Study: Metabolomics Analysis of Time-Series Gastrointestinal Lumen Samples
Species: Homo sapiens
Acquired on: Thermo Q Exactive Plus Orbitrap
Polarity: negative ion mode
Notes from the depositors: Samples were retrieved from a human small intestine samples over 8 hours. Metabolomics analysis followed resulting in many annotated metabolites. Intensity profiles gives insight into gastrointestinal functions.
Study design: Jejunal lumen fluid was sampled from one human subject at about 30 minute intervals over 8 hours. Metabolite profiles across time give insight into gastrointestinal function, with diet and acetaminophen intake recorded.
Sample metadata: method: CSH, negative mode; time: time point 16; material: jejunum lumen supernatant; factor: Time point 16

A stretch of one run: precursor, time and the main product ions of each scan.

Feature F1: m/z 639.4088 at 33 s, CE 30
| m/z | rel. int. |
|---|---|
| 71.0120 | 4 |
| 71.0448 | 3 |
| 75.0066 | 3 |
| 85.0278 | 14 |
| 87.0070 | 3 |
| 95.0117 | 4 |
| 99.0070 | 3 |
| 113.0225 | 25 |
| 146.9879 | 2 |
| 150.0668 | 20 |
| 158.1750 | 2 |
| 175.0231 | 5 |
| 179.1056 | 4 |
| 270.7472 | 2 |
| 432.4243 | 3 |
| 448.3548 | 5 |
| 462.3687 | 16 |
| 463.3784 | 34 |
| 639.4090 | 100 |

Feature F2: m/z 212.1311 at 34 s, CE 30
| m/z | rel. int. |
|---|---|
| 92.0488 | 30 |
| 134.0262 | 5 |
| 136.0420 | 25 |
| 140.9997 | 35 |
| 146.0957 | 46 |
| 148.1114 | 100 |
| 156.0105 | 22 |
| 196.7788 | 9 |

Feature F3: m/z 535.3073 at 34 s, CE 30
| m/z | rel. int. |
|---|---|
| 96.9584 | 1 |
| 133.8225 | 1 |
| 133.8356 | 1 |
| 535.3069 | 100 |

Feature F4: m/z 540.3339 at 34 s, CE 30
| m/z | rel. int. |
|---|---|
| 201.2121 | 3 |
| 201.2303 | 3 |
| 360.2216 | 3 |
| 412.7308 | 2 |
| 540.3355 | 100 |

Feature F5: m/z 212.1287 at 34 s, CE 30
| m/z | rel. int. |
|---|---|
| 92.0488 | 34 |
| 134.0266 | 5 |
| 136.0420 | 22 |
| 140.9996 | 34 |
| 146.0957 | 55 |
| 148.1114 | 100 |
| 156.0106 | 24 |

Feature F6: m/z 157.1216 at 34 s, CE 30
| m/z | rel. int. |
|---|---|
| 93.0525 | 1 |
| 96.9745 | 2 |
| 98.9373 | 2 |
| 113.9242 | 11 |
| 157.1217 | 100 |

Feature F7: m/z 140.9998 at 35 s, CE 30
| m/z | rel. int. |
|---|---|
| 75.9279 | 100 |
| 106.1150 | 100 |
| 139.1496 | 91 |

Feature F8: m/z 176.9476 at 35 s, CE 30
| m/z | rel. int. |
|---|---|
| 94.9787 | 3 |
| 156.9413 | 100 |
| 158.9371 | 10 |
| 176.9474 | 19 |

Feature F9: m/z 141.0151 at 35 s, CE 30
| m/z | rel. int. |
|---|---|
| 82.0244 | 62 |
| 123.9431 | 53 |
| 130.1192 | 54 |
| 141.0187 | 100 |

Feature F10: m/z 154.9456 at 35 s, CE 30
| m/z | rel. int. |
|---|---|
| 154.9242 | 1 |
| 154.9456 | 100 |
| 155.0343 | 1 |
| 155.1057 | 3 |

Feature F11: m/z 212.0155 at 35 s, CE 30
| m/z | rel. int. |
|---|---|
| 92.0488 | 28 |
| 134.0264 | 5 |
| 136.0419 | 21 |
| 140.9996 | 32 |
| 146.0957 | 44 |
| 148.1114 | 100 |
| 156.0108 | 17 |

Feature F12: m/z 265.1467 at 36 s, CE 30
| m/z | rel. int. |
|---|---|
| 96.9584 | 40 |
| 265.1465 | 100 |

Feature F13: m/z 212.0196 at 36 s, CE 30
| m/z | rel. int. |
|---|---|
| 92.0488 | 35 |
| 134.0266 | 5 |
| 136.0418 | 24 |
| 140.9996 | 33 |
| 146.0957 | 51 |
| 148.1113 | 100 |
| 156.0107 | 24 |

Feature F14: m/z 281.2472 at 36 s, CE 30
| m/z | rel. int. |
|---|---|
| 203.0632 | 1 |
| 281.2469 | 100 |

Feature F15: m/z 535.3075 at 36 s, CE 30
| m/z | rel. int. |
|---|---|
| 96.9581 | 1 |
| 133.8241 | 1 |
| 304.2016 | 1 |
| 507.3150 | 1 |
| 535.3074 | 100 |

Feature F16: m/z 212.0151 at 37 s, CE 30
| m/z | rel. int. |
|---|---|
| 92.0488 | 32 |
| 134.0262 | 5 |
| 136.0420 | 22 |
| 140.9998 | 34 |
| 146.0957 | 49 |
| 148.1114 | 100 |
| 156.0105 | 21 |

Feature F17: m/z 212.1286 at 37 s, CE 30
| m/z | rel. int. |
|---|---|
| 92.0488 | 32 |
| 134.0262 | 6 |
| 136.0418 | 25 |
| 140.9996 | 33 |
| 146.0957 | 52 |
| 148.1113 | 100 |
| 156.0108 | 20 |

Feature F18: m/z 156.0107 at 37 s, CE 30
| m/z | rel. int. |
|---|---|
| 78.9716 | 3 |
| 79.9794 | 2 |
| 89.9441 | 1 |
| 92.0488 | 47 |
| 156.0107 | 100 |

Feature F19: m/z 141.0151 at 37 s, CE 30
| m/z | rel. int. |
|---|---|
| 71.0791 | 99 |
| 77.3524 | 95 |
| 81.3026 | 95 |
| 82.3339 | 100 |

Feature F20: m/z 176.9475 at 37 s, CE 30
| m/z | rel. int. |
|---|---|
| 76.9681 | 1 |
| 94.9790 | 3 |
| 156.9412 | 100 |
| 158.9368 | 10 |
| 174.9526 | 1 |
| 176.9474 | 18 |

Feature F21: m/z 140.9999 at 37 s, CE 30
| m/z | rel. int. |
|---|---|
| 74.3859 | 100 |
| 94.6735 | 89 |
| 135.8325 | 95 |

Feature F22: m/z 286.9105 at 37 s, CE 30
| m/z | rel. int. |
|---|---|
| 203.0501 | 2 |
| 214.9123 | 5 |
| 232.9233 | 100 |

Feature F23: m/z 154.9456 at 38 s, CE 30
| m/z | rel. int. |
|---|---|
| 72.9917 | 1 |
| 99.9788 | 1 |
| 154.9456 | 100 |

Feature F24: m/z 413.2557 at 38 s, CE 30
| m/z | rel. int. |
|---|---|
| 77.0324 | 59 |
| 198.7634 | 42 |
| 203.0598 | 63 |
| 321.0327 | 44 |
| 330.8905 | 100 |
| 359.2699 | 89 |

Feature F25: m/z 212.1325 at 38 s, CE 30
| m/z | rel. int. |
|---|---|
| 92.0488 | 32 |
| 134.0264 | 6 |
| 136.0420 | 23 |
| 140.9998 | 35 |
| 146.0958 | 47 |
| 148.1114 | 100 |
| 156.0106 | 20 |
| 212.1362 | 7 |

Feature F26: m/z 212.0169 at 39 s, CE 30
| m/z | rel. int. |
|---|---|
| 92.0488 | 32 |
| 134.0267 | 6 |
| 136.0417 | 21 |
| 140.9998 | 32 |
| 146.0957 | 43 |
| 148.1114 | 100 |
| 156.0104 | 20 |

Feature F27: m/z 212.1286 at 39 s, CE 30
| m/z | rel. int. |
|---|---|
| 92.0488 | 31 |
| 134.0264 | 6 |
| 136.0418 | 22 |
| 140.9996 | 29 |
| 146.0957 | 46 |
| 148.1113 | 100 |
| 156.0108 | 23 |

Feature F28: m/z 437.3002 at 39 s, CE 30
| m/z | rel. int. |
|---|---|
| 157.0961 | 15 |
| 203.0640 | 13 |
| 209.1274 | 65 |
| 245.1910 | 12 |
| 354.8641 | 20 |
| 359.2684 | 100 |
| 414.9524 | 10 |

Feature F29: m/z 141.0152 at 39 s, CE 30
| m/z | rel. int. |
|---|---|
| 82.9546 | 84 |
| 86.0941 | 82 |
| 95.9046 | 85 |
| 98.9875 | 78 |
| 106.9750 | 82 |
| 108.9532 | 86 |
| 108.9619 | 100 |
| 115.1523 | 79 |
| 116.9840 | 91 |
| 117.9884 | 88 |
| 122.9536 | 77 |
| 123.1342 | 82 |
| 125.0160 | 97 |
| 126.9913 | 75 |
| 137.0634 | 80 |

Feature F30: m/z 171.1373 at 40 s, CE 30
| m/z | rel. int. |
|---|---|
| 89.0228 | 1 |
| 127.0747 | 3 |
| 127.1112 | 1 |
| 171.1373 | 100 |

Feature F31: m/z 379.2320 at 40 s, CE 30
| m/z | rel. int. |
|---|---|
| 75.2171 | 80 |
| 82.3980 | 72 |
| 100.6479 | 100 |
| 113.3584 | 72 |
| 297.4151 | 83 |
| 343.7109 | 94 |

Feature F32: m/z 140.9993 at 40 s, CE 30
| m/z | rel. int. |
|---|---|
| 132.9612 | 100 |

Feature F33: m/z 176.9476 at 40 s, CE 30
| m/z | rel. int. |
|---|---|
| 94.9788 | 3 |
| 156.9413 | 100 |
| 158.9371 | 11 |
| 174.9523 | 1 |
| 176.9475 | 18 |

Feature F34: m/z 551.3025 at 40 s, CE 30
| m/z | rel. int. |
|---|---|
| 137.8210 | 1 |
| 137.8336 | 1 |
| 197.0947 | 1 |
| 551.3021 | 100 |

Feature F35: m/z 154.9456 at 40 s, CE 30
| m/z | rel. int. |
|---|---|
| 129.9107 | 1 |
| 154.9456 | 100 |

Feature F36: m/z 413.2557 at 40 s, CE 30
| m/z | rel. int. |
|---|---|
| 99.0734 | 17 |
| 99.1305 | 17 |
| 197.8217 | 100 |
| 288.8837 | 34 |
| 304.2003 | 29 |
| 330.8926 | 33 |
| 332.7772 | 19 |
| 356.6886 | 19 |

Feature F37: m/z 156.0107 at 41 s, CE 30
| m/z | rel. int. |
|---|---|
| 78.9716 | 4 |
| 79.9794 | 2 |
| 92.0488 | 48 |
| 156.0106 | 100 |

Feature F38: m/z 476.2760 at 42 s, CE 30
| m/z | rel. int. |
|---|---|
| 78.9573 | 52 |
| 96.9679 | 4 |
| 119.0656 | 1 |
| 119.0761 | 1 |
| 152.9940 | 28 |
| 171.0046 | 32 |
| 402.2392 | 7 |
| 476.2759 | 100 |

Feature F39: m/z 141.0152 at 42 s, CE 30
| m/z | rel. int. |
|---|---|
| 92.1533 | 92 |
| 120.4117 | 79 |
| 123.2541 | 85 |
| 133.6936 | 100 |

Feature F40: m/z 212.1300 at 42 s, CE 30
| m/z | rel. int. |
|---|---|
| 92.0489 | 31 |
| 134.0264 | 6 |
| 136.0422 | 22 |
| 140.9999 | 33 |
| 146.0957 | 43 |
| 148.1114 | 100 |
| 156.0108 | 21 |

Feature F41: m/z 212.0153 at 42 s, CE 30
| m/z | rel. int. |
|---|---|
| 92.0488 | 32 |
| 136.0420 | 26 |
| 140.9995 | 34 |
| 146.0957 | 46 |
| 148.1114 | 100 |
| 156.0107 | 26 |

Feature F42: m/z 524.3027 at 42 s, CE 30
| m/z | rel. int. |
|---|---|
| 196.7935 | 8 |
| 304.2212 | 1 |
| 360.2212 | 14 |
| 524.3014 | 100 |

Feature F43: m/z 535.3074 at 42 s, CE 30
| m/z | rel. int. |
|---|---|
| 96.9584 | 7 |
| 133.8229 | 1 |
| 133.8349 | 1 |
| 197.0635 | 1 |
| 535.3073 | 100 |

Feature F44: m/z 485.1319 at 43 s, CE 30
| m/z | rel. int. |
|---|---|
| 150.0601 | 1 |
| 183.0094 | 2 |
| 311.0564 | 1 |
| 311.1671 | 100 |
| 329.7175 | 2 |

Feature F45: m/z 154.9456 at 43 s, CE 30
| m/z | rel. int. |
|---|---|
| 154.9456 | 100 |
| 154.9763 | 1 |

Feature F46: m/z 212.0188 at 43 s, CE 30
| m/z | rel. int. |
|---|---|
| 92.0489 | 31 |
| 134.0260 | 5 |
| 136.0420 | 27 |
| 140.9997 | 35 |
| 146.0958 | 49 |
| 148.1114 | 100 |
| 156.0110 | 24 |

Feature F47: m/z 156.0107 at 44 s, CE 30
| m/z | rel. int. |
|---|---|
| 78.9716 | 2 |
| 79.9795 | 1 |
| 85.1001 | 1 |
| 87.1232 | 1 |
| 92.0488 | 45 |
| 156.0107 | 100 |

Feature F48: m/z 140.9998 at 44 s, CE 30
| m/z | rel. int. |
|---|---|
| 83.6514 | 81 |
| 97.9394 | 100 |
| 118.4550 | 87 |
| 133.4807 | 86 |

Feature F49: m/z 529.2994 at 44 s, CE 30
| m/z | rel. int. |
|---|---|
| 71.0120 | 8 |
| 72.9911 | 2 |
| 75.0071 | 12 |
| 85.0278 | 12 |
| 87.0068 | 2 |
| 89.0227 | 2 |
| 95.0120 | 5 |
| 99.0069 | 7 |
| 113.0227 | 29 |
| 115.0025 | 1 |
| 117.0171 | 2 |
| 171.1916 | 1 |
| 182.0049 | 1 |
| 203.0708 | 2 |
| 205.0695 | 2 |
| 224.9887 | 1 |
| 249.0598 | 10 |
| 267.0704 | 7 |
| 279.2315 | 77 |
| 469.2077 | 2 |
| 511.2849 | 2 |
| 529.2991 | 100 |

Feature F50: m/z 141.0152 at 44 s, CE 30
| m/z | rel. int. |
|---|---|
| 70.6881 | 87 |
| 93.4899 | 98 |
| 115.3705 | 100 |

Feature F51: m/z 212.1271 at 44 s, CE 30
| m/z | rel. int. |
|---|---|
| 92.0487 | 30 |
| 134.0264 | 6 |
| 136.0419 | 24 |
| 140.9998 | 36 |
| 146.0958 | 50 |
| 148.1114 | 100 |
| 156.0107 | 24 |
| 212.1231 | 6 |

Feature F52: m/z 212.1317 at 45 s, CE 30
| m/z | rel. int. |
|---|---|
| 92.0488 | 35 |
| 134.0264 | 5 |
| 136.0419 | 25 |
| 140.9997 | 33 |
| 146.0957 | 48 |
| 148.1114 | 100 |
| 156.0107 | 21 |

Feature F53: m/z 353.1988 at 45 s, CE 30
| m/z | rel. int. |
|---|---|
| 96.9583 | 17 |
| 122.9735 | 1 |
| 135.0439 | 3 |
| 173.0441 | 6 |
| 179.0333 | 7 |
| 191.0544 | 34 |
| 203.0598 | 1 |
| 235.7358 | 1 |
| 270.9249 | 2 |
| 353.1986 | 100 |

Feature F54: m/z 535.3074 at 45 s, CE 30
| m/z | rel. int. |
|---|---|
| 96.9583 | 6 |
| 133.8215 | 1 |
| 133.8341 | 1 |
| 535.3040 | 100 |

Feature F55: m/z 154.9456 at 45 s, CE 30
| m/z | rel. int. |
|---|---|
| 79.1229 | 1 |
| 105.0240 | 1 |
| 128.3996 | 1 |
| 154.9456 | 100 |

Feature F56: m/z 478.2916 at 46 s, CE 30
| m/z | rel. int. |
|---|---|
| 78.9574 | 35 |
| 96.9679 | 2 |
| 127.8442 | 1 |
| 135.0136 | 1 |
| 152.9940 | 19 |
| 171.0046 | 22 |
| 253.2151 | 6 |
| 326.8849 | 1 |
| 404.2538 | 4 |
| 419.8094 | 1 |
| 429.0561 | 1 |
| 436.1429 | 1 |
| 478.2916 | 100 |

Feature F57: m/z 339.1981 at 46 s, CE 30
| m/z | rel. int. |
|---|---|
| 183.0107 | 3 |
| 256.9011 | 1 |
| 304.2065 | 1 |
| 339.1981 | 100 |

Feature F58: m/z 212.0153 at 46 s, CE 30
| m/z | rel. int. |
|---|---|
| 92.0489 | 31 |
| 134.0265 | 6 |
| 136.0420 | 24 |
| 140.9996 | 34 |
| 146.0957 | 55 |
| 148.1113 | 100 |
| 156.0107 | 21 |
| 212.0143 | 6 |

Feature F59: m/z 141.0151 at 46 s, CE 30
| m/z | rel. int. |
|---|---|
| 77.6545 | 91 |
| 96.1042 | 100 |
| 134.5084 | 86 |

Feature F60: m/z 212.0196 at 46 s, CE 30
| m/z | rel. int. |
|---|---|
| 92.0488 | 33 |
| 136.0419 | 26 |
| 140.9996 | 35 |
| 146.0957 | 46 |
| 148.1114 | 100 |
| 156.0108 | 22 |

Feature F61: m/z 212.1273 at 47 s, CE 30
| m/z | rel. int. |
|---|---|
| 92.0488 | 32 |
| 134.0259 | 7 |
| 136.0419 | 23 |
| 140.9997 | 35 |
| 146.0958 | 50 |
| 148.1114 | 100 |
| 156.0105 | 23 |

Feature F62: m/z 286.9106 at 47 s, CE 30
| m/z | rel. int. |
|---|---|
| 100.0516 | 1 |
| 203.0612 | 1 |
| 214.9122 | 7 |
| 232.9232 | 100 |

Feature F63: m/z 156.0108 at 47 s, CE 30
| m/z | rel. int. |
|---|---|
| 78.9717 | 3 |
| 79.9794 | 5 |
| 92.0488 | 50 |
| 156.0107 | 100 |
